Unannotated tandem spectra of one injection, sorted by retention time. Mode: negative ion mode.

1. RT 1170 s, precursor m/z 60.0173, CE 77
60.017:100 59.985:1

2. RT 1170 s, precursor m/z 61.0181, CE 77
61.018:100 60.993:2

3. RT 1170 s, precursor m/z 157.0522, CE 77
59.014:100 90.086:38 131.018:32

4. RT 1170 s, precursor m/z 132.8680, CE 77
132.868:100 65.015:18 122.876:6

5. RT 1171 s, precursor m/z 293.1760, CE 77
221.155:100 236.106:67 220.147:44 71.014:7 192.116:6 96.960:5 293.180:4 274.880:2

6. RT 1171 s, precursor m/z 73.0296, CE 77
73.030:100 63.137:2

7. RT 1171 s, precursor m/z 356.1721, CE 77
122.008:100 143.225:95 137.265:94 134.005:91 81.376:88

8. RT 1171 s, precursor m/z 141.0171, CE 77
59.014:100 72.070:2 75.045:2

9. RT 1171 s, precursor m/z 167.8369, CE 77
132.868:100 167.836:13 155.157:6 43.070:6

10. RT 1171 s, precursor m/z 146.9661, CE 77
61.988:100 54.187:4 124.556:4 57.373:4 56.028:4

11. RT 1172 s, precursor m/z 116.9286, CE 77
116.929:100 99.926:35 40.045:1

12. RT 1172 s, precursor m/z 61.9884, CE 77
61.988:100 45.994:7

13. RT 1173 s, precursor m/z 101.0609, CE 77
101.061:100 55.063:5

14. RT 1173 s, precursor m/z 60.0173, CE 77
60.017:100 59.986:1 59.014:1

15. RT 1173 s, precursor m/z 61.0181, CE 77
61.018:100 60.993:2

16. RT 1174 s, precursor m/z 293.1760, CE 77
221.155:100 236.106:56 220.147:49 192.115:8 71.014:6 293.178:5 96.960:5 193.159:2 218.095:2 274.881:2

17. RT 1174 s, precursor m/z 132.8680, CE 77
132.868:100 67.179:7

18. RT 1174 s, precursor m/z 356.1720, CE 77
164.889:100 294.236:88 344.439:86 130.246:80 117.504:78

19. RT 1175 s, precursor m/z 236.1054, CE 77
236.107:100 192.116:74 177.092:60 60.589:37 159.728:35 60.863:33

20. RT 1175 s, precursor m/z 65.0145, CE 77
65.015:100 64.007:3

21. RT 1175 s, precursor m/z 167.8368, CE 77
132.868:100 167.837:17 132.856:13 65.086:8

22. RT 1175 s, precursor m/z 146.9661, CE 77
61.988:100 45.994:5 81.020:4 121.154:4

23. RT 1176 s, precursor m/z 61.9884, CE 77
61.988:100 45.993:6

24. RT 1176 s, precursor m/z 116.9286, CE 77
116.929:100 99.926:31 90.010:4

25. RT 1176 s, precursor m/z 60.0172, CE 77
60.017:100 59.985:1

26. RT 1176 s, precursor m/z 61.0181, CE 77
61.018:100 51.962:1

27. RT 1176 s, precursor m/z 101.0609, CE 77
101.061:100 68.251:4

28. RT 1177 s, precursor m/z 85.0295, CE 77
85.030:100

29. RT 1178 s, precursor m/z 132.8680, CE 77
132.868:100 65.015:13 115.004:7 51.990:7

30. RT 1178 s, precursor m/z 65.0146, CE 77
65.015:100 44.935:1

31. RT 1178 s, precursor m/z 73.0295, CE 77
73.030:100

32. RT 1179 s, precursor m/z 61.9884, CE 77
61.988:100 45.994:6

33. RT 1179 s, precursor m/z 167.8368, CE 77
132.868:100 167.837:13 78.141:5 47.620:5 73.506:5 62.245:5 131.391:5 73.494:5 40.787:5

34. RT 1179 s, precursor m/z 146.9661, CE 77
61.988:100 45.994:5 102.447:4 95.380:4 42.315:3 88.651:3

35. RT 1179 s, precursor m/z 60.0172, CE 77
60.017:100 59.985:1

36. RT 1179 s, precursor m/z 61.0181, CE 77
61.018:100 60.993:2

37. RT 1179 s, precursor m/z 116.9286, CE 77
116.929:100 99.926:37 90.010:2 112.143:1

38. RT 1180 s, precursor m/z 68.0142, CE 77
68.014:100 50.004:47

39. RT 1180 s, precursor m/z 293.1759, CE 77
221.155:100 236.106:74 220.147:54 192.116:7 71.014:6 293.180:6 96.960:3 193.160:3

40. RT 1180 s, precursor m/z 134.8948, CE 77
134.895:100 99.926:15 62.921:4

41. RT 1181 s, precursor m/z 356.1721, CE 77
61.989:100 167.491:92 145.865:86 61.068:84

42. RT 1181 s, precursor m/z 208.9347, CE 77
54.736:100 113.047:94 84.456:89

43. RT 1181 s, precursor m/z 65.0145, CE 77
65.015:100 42.843:1

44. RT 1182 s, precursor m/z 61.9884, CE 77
61.988:100 45.994:7

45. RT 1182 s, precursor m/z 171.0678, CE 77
171.068:100 49.911:41

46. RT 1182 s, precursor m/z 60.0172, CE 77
60.017:100 59.985:1

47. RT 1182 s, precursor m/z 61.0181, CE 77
61.018:100 60.993:2

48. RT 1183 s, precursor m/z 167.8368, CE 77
132.868:100 51.869:9 50.294:8 72.377:8 51.750:8 71.838:8 144.083:7 157.589:7

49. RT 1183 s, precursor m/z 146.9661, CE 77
61.988:100 45.994:6 57.976:4

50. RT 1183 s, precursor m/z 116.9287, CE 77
116.929:100 99.926:31 90.010:3 105.997:1

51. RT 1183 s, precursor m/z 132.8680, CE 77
132.868:100 65.015:7 40.044:6

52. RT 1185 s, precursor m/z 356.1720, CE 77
137.112:100 344.296:100 349.247:93 287.076:90 83.952:86

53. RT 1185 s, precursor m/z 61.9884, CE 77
61.988:100 45.994:8

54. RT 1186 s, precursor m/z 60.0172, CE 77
60.017:100 59.985:1

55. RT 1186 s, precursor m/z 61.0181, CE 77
61.018:100 60.993:2

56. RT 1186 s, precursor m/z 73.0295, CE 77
73.030:100 51.355:2

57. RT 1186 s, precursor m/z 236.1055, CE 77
236.106:100 192.116:78 177.093:60 63.079:31 218.096:27 104.043:25

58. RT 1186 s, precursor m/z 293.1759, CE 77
221.155:100 236.106:73 220.147:47 293.179:7 71.014:7 192.116:5 96.960:4 274.882:3 193.160:3 236.075:2

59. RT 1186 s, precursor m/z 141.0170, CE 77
59.014:100 113.072:3 77.076:2 74.905:2

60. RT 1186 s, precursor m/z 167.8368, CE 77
132.868:100 85.301:6 47.647:6 122.566:6 99.363:6 77.030:6

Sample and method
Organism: Escherichia coli
Instrument: Thermo Orbitrap Exploris 240
Preparation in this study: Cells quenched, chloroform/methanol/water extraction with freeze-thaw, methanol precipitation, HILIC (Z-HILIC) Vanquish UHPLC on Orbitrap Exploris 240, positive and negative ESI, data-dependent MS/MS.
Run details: treatment: untreated growth control; material: bacterial cell pellet; strain: clinical isolate; time: 2 h; timepoint: 2h
Study: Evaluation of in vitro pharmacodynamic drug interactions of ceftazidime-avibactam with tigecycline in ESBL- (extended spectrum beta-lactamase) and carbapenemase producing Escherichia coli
